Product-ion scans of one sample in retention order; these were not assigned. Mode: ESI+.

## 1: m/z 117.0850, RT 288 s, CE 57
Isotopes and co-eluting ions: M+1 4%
117.0850  1000; 89.0902  82; 75.0632  15; 107.1007  14

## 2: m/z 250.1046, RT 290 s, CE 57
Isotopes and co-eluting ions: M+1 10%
114.0663  1000; 207.9916  62; 157.5770  34; 70.2066  33; 146.2072  31

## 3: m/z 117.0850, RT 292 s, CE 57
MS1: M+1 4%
117.0850  1000; 89.0901  73; 75.0630  19; 107.1008  7

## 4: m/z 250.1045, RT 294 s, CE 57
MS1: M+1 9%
114.0661  1000; 207.9924  33; 239.8768  23; 90.8597  22; 66.9729  22; 222.0885  22; 55.0181  21

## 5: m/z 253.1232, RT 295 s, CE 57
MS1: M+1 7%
117.0850  1000; 98.9843  278; 109.0724  45; 64.0952  38; 233.1739  37

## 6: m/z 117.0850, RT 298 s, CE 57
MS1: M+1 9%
117.0850  1000; 89.0900  83; 107.1005  21; 75.0632  17; 74.0963  11

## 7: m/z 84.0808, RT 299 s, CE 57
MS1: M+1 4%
84.0808  1000; 56.0496  331

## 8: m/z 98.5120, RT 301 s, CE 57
56.9425  1000; 72.9370  771; 87.0040  428; 90.9477  406; 55.9348  374; 82.0649  298

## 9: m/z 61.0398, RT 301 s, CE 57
61.0398  1000

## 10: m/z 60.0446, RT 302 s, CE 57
60.0446  1000; 60.0639  639; 60.0810  198; 60.0576  175

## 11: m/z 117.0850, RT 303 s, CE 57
117.0851  1000; 66.7788  131; 111.7011  116

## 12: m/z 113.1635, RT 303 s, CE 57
113.1634  1000; 69.1373  359; 66.1155  58; 96.0890  55; 68.1294  21; 68.0576  13; 64.1028  13

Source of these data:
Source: Homo sapiens; Rickettsia parkeri
Mass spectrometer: Thermo Q Exactive HF hybrid Orbitrap
Sample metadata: treatment: Rickettsia parkeri infection; material: A549 cells; time: 4 days; strain: A549; genotype: Rickettsia parkeri & human
Title: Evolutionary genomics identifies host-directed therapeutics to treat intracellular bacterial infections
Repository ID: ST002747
